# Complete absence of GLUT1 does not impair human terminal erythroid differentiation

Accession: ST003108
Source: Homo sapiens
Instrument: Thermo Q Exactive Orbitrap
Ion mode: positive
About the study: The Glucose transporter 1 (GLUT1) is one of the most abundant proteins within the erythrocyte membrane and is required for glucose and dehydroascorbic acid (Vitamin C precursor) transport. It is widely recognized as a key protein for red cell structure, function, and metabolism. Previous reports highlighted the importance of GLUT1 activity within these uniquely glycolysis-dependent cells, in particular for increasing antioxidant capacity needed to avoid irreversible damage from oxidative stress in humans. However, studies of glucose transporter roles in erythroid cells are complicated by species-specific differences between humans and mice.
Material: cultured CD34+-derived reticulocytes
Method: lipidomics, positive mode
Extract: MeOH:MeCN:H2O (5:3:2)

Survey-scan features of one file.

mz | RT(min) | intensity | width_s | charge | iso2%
157.9746 | 3.15 | 7.4e4 | 58 | - | -
814.5566 | 3.15 | 7.2e4 | 10 | - | -
482.4054 | 3.15 | 5.2e4 | 99 | - | -
261.1804 | 3.15 | 4.0e4 | 22 | - | -
846.6333 | 3.17 | 1.9e5 | 8 | - | -
260.1169 | 3.17 | 1.9e5 | 35 | - | -
866.6662 | 3.17 | 1.0e5 | 11 | - | -
218.0701 | 3.17 | 5.9e4 | 35 | - | -
420.3189 | 3.17 | 4.5e4 | 98 | - | -
241.0255 | 3.17 | 4.5e4 | 18 | - | -
200.0043 | 3.17 | 3.5e4 | 29 | - | -
203.1127 | 3.20 | 2.1e5 | 157 | - | -
804.5869 | 3.20 | 1.6e5 | 9 | 1 | -
263.1703 | 3.20 | 1.3e5 | 31 | - | -
279.1480 | 3.20 | 9.0e4 | 45 | - | -
183.0100 | 3.20 | 7.8e4 | 45 | - | -
313.2737 | 3.20 | 7.8e4 | 102 | - | -
217.1051 | 3.20 | 7.3e4 | 14 | - | -
261.1310 | 3.20 | 4.9e4 | 24 | - | -
705.5833 | 3.20 | 4.0e4 | 10 | - | -
219.0903 | 3.22 | 1.9e5 | 51 | - | -
182.0223 | 3.22 | 4.8e4 | 33 | - | -
216.0280 | 3.22 | 3.7e4 | 26 | - | -
177.0436 | 3.22 | 3.7e4 | 22 | - | -
839.7003 | 3.24 | 2.0e5 | 5 | - | -
804.5508 | 3.24 | 5.2e4 | 30 | - | -
273.1674 | 3.24 | 5.0e4 | 29 | - | -
176.9832 | 3.24 | 4.9e4 | 38 | - | -
201.9758 | 3.24 | 4.4e4 | 22 | - | -
852.6822 | 3.26 | 7.7e4 | 7 | - | -
244.0607 | 3.28 | 4.4e4 | 24 | - | -
203.0341 | 3.28 | 4.0e4 | 25 | - | -
221.2225 | 3.28 | 3.3e4 | 22 | - | -
878.6993 | 3.31 | 9.5e4 | 5 | - | -
484.1559 | 3.31 | 5.7e4 | 21 | - | -
202.9738 | 3.31 | 3.5e4 | 25 | - | -
263.0918 | 3.33 | 5.4e4 | 28 | - | -
219.1272 | 3.33 | 3.6e4 | 21 | - | -
175.0643 | 3.33 | 2.7e4 | 16 | - | -
466.1454 | 3.35 | 2.7e4 | 13 | - | -
220.0336 | 3.35 | 2.5e4 | 17 | - | -
423.2142 | 3.37 | 9.2e4 | 45 | 1 | -
200.0959 | 3.37 | 4.2e4 | 29 | - | -
204.9951 | 3.37 | 3.5e4 | 31 | - | -
261.0883 | 3.37 | 3.0e4 | 24 | - | -
222.0651 | 3.37 | 2.7e4 | 17 | - | -
601.4869 | 3.39 | 7.1e4 | 35 | 1 | -
262.1501 | 3.39 | 3.5e4 | 30 | - | -
175.9547 | 3.39 | 3.4e4 | 26 | - | -
215.9836 | 3.39 | 2.5e4 | 13 | - | -
980.2787 | 3.42 | 9.3e4 | 7 | 1 | -
341.3052 | 3.42 | 7.1e4 | 93 | - | -
140.9957 | 3.42 | 4.3e4 | 41 | - | -
202.9944 | 3.42 | 3.0e4 | 21 | - | -
158.1177 | 3.42 | 2.6e4 | 12 | - | -
441.2249 | 3.44 | 2.0e5 | 80 | - | -
367.3364 | 3.44 | 1.3e5 | 7 | - | -
216.9814 | 3.44 | 5.5e4 | 34 | - | -
236.0727 | 3.44 | 3.5e4 | 26 | - | -
496.4216 | 3.44 | 2.2e4 | 10 | - | -
216.0531 | 3.46 | 2.8e4 | 25 | - | -
464.3736 | 3.46 | 2.7e4 | 18 | - | -
199.1807 | 3.46 | 2.2e4 | 10 | - | -
441.1891 | 3.48 | 3.2e4 | 35 | - | -
224.0262 | 3.48 | 2.4e4 | 16 | - | -
489.2251 | 3.50 | 1.2e5 | 48 | 1 | -
442.2286 | 3.50 | 6.1e4 | 46 | - | -
471.2143 | 3.50 | 4.1e4 | 38 | - | -
236.0123 | 3.50 | 3.8e4 | 35 | - | -
457.1371 | 3.50 | 2.7e4 | 13 | - | -
703.2145 | 3.50 | 2.1e4 | 8 | - | -
381.1674 | 3.52 | 2.2e5 | 43 | 1 | -
660.6144 | 3.52 | 9.2e4 | 14 | 1 | -
363.1567 | 3.52 | 4.1e4 | 56 | - | -
483.2721 | 3.55 | 9.5e4 | 82 | - | -
689.5593 | 3.55 | 3.6e4 | 18 | - | -
267.1955 | 3.55 | 3.0e4 | 81 | - | -
531.2727 | 3.55 | 2.8e4 | 29 | - | -
415.1520 | 3.57 | 1.2e5 | 98 | 1 | -
213.1851 | 3.57 | 2.7e4 | 26 | - | -
397.1413 | 3.59 | 8.3e4 | 97 | - | -
727.6817 | 3.59 | 6.3e4 | 24 | 1 | -
675.6324 | 3.59 | 4.0e4 | 13 | - | -
705.5814 | 3.59 | 3.0e4 | 7 | - | -
283.1753 | 3.59 | 2.6e4 | 18 | - | -
699.6491 | 3.59 | 2.5e4 | 9 | - | -
796.5836 | 3.59 | 2.4e4 | 10 | - | -
702.5637 | 3.59 | 2.3e4 | 12 | - | -
674.6300 | 3.61 | 5.6e4 | 17 | - | -
210.1490 | 3.63 | 2.2e4 | 21 | - | -
499.2461 | 3.66 | 2.9e4 | 24 | - | -
453.2249 | 3.66 | 2.7e4 | 22 | - | -
559.4936 | 3.68 | 6.1e4 | 59 | 1 | -
271.2268 | 3.68 | 3.6e4 | 94 | - | -
1196.8251 | 3.68 | 3.0e4 | 8 | - | -
439.1886 | 3.68 | 2.9e4 | 39 | - | -
152.0707 | 3.68 | 2.4e4 | 14 | - | -
769.6735 | 3.70 | 7.0e4 | 18 | 1 | -
433.3313 | 3.70 | 4.7e4 | 99 | - | -
813.6189 | 3.70 | 3.2e4 | 9 | - | -
211.1693 | 3.70 | 2.8e4 | 52 | - | -
237.2213 | 3.70 | 2.3e4 | 18 | - | -
505.1985 | 3.72 | 4.2e4 | 90 | - | -
468.3900 | 3.72 | 2.9e4 | 72 | - | -
284.1858 | 3.74 | 4.6e4 | 88 | - | -
142.1421 | 3.74 | 3.6e4 | 85 | - | -
379.1306 | 3.74 | 3.1e4 | 91 | - | -
546.9557 | 3.74 | 3.0e4 | 48 | - | -
492.4050 | 3.76 | 1.1e5 | 84 | 1 | -
479.3928 | 3.76 | 1.0e5 | 98 | - | -
433.0048 | 3.76 | 3.8e4 | 86 | - | -
798.6328 | 3.76 | 3.2e4 | 10 | - | -
183.1382 | 3.76 | 3.1e4 | 85 | - | -
789.6193 | 3.76 | 2.8e4 | 7 | - | -
227.1642 | 3.76 | 2.7e4 | 35 | - | -
339.3453 | 3.79 | 8.9e4 | 89 | - | -
183.0782 | 3.79 | 7.8e4 | 114 | - | -
227.1279 | 3.79 | 7.2e4 | 90 | - | -
171.1016 | 3.79 | 7.1e4 | 99 | - | -
210.0842 | 3.79 | 6.1e4 | 104 | - | -
131.1626 | 3.79 | 5.5e4 | 93 | - | -
372.3200 | 3.79 | 3.1e4 | 90 | - | -
261.1486 | 3.79 | 3.1e4 | 84 | - | -
323.1853 | 3.79 | 3.0e4 | 61 | - | -
316.2122 | 3.79 | 2.8e4 | 20 | - | -
239.2006 | 3.79 | 2.7e4 | 47 | - | -
459.2852 | 3.79 | 2.5e4 | 18 | - | -
313.2373 | 3.79 | 2.5e4 | 9 | - | -
207.1017 | 3.79 | 2.4e4 | 37 | - | -
139.0754 | 3.81 | 6.8e4 | 91 | - | -
300.9464 | 3.81 | 6.8e4 | 78 | - | -
202.9694 | 3.81 | 5.4e4 | 81 | - | -
341.1961 | 3.81 | 4.2e4 | 91 | - | -
218.9434 | 3.81 | 3.3e4 | 24 | - | -
215.1643 | 3.81 | 3.0e4 | 72 | - | -
420.3323 | 3.81 | 2.6e4 | 12 | - | -
382.9493 | 3.81 | 2.3e4 | 14 | - | -
225.1962 | 3.83 | 8.8e4 | 110 | - | -
490.3167 | 3.83 | 5.3e4 | 85 | - | -
366.3732 | 3.83 | 4.9e4 | 97 | - | -
173.1173 | 3.83 | 2.7e4 | 7 | - | -
329.0052 | 3.83 | 2.4e4 | 7 | - | -
181.1224 | 3.85 | 6.8e4 | 108 | - | -
252.1676 | 3.85 | 6.6e4 | 84 | - | -
136.1122 | 3.85 | 6.0e4 | 87 | - | -
186.9955 | 3.85 | 5.7e4 | 30 | - | -
141.0910 | 3.85 | 5.7e4 | 94 | - | -
538.3170 | 3.85 | 4.3e4 | 73 | - | -
420.2639 | 3.85 | 3.6e4 | 74 | - | -
163.1118 | 3.85 | 3.5e4 | 88 | - | -
185.0809 | 3.85 | 3.4e4 | 74 | - | -
159.1169 | 3.85 | 3.2e4 | 82 | - | -
149.0962 | 3.85 | 3.1e4 | 70 | - | -
139.0390 | 3.85 | 2.6e4 | 17 | - | -
268.9985 | 3.87 | 1.6e5 | 77 | - | -
284.9724 | 3.87 | 1.5e5 | 78 | - | -
448.9786 | 3.87 | 6.0e4 | 77 | - | -
197.1174 | 3.87 | 5.8e4 | 94 | - | -
139.1118 | 3.87 | 4.6e4 | 93 | - | -
220.1697 | 3.87 | 4.2e4 | 94 | - | -
464.9526 | 3.87 | 3.9e4 | 85 | - | -
288.2534 | 3.87 | 3.5e4 | 80 | - | -
237.0408 | 3.87 | 3.3e4 | 85 | - | -
254.1751 | 3.87 | 2.9e4 | 37 | - | -
195.1857 | 3.87 | 2.9e4 | 61 | - | -
260.1487 | 3.87 | 2.8e4 | 17 | - | -
263.1641 | 3.87 | 2.8e4 | 20 | - | -
353.3414 | 3.87 | 2.6e4 | 51 | - | -
355.2845 | 3.87 | 2.6e4 | 10 | - | -
151.0966 | 3.87 | 2.5e4 | 21 | - | -
493.2587 | 3.90 | 4.0e4 | 78 | - | -
295.1905 | 3.90 | 3.4e4 | 84 | - | -
357.1910 | 3.90 | 2.7e4 | 13 | - | -
359.1859 | 3.90 | 2.3e4 | 23 | - | -
283.1541 | 3.92 | 5.0e4 | 82 | - | -
366.9757 | 3.92 | 3.5e4 | 29 | - | -
422.2538 | 3.92 | 2.8e4 | 64 | - | -
313.1434 | 3.94 | 1.2e5 | 115 | - | -
412.1883 | 3.94 | 9.1e4 | 70 | - | -
334.1861 | 3.94 | 8.5e4 | 88 | - | -
267.1592 | 3.94 | 6.8e4 | 90 | - | -
449.2730 | 3.94 | 5.7e4 | 78 | - | -
415.2112 | 3.94 | 4.2e4 | 90 | - | -
297.1698 | 3.94 | 4.0e4 | 95 | - | -
271.1541 | 3.94 | 3.9e4 | 80 | - | -
358.2202 | 3.94 | 3.0e4 | 55 | - | -
309.2062 | 3.94 | 2.7e4 | 39 | - | -
478.2808 | 3.96 | 9.5e4 | 85 | 1 | -
720.4103 | 3.96 | 5.0e4 | 77 | 1 | -
209.1132 | 3.96 | 3.9e4 | 82 | - | -
157.0860 | 3.96 | 3.9e4 | 89 | - | -
219.1383 | 3.96 | 3.5e4 | 88 | - | -
467.2434 | 3.96 | 3.1e4 | 63 | - | -
528.3220 | 3.96 | 2.6e4 | 20 | - | -
570.4565 | 3.96 | 2.5e4 | 18 | - | -
629.1948 | 3.96 | 2.4e4 | 7 | - | -
283.2268 | 3.96 | 2.4e4 | 9 | - | -
184.1697 | 3.98 | 9.4e4 | 94 | - | -
468.2649 | 3.98 | 3.8e4 | 70 | - | -
374.2174 | 3.98 | 3.4e4 | 76 | - | -
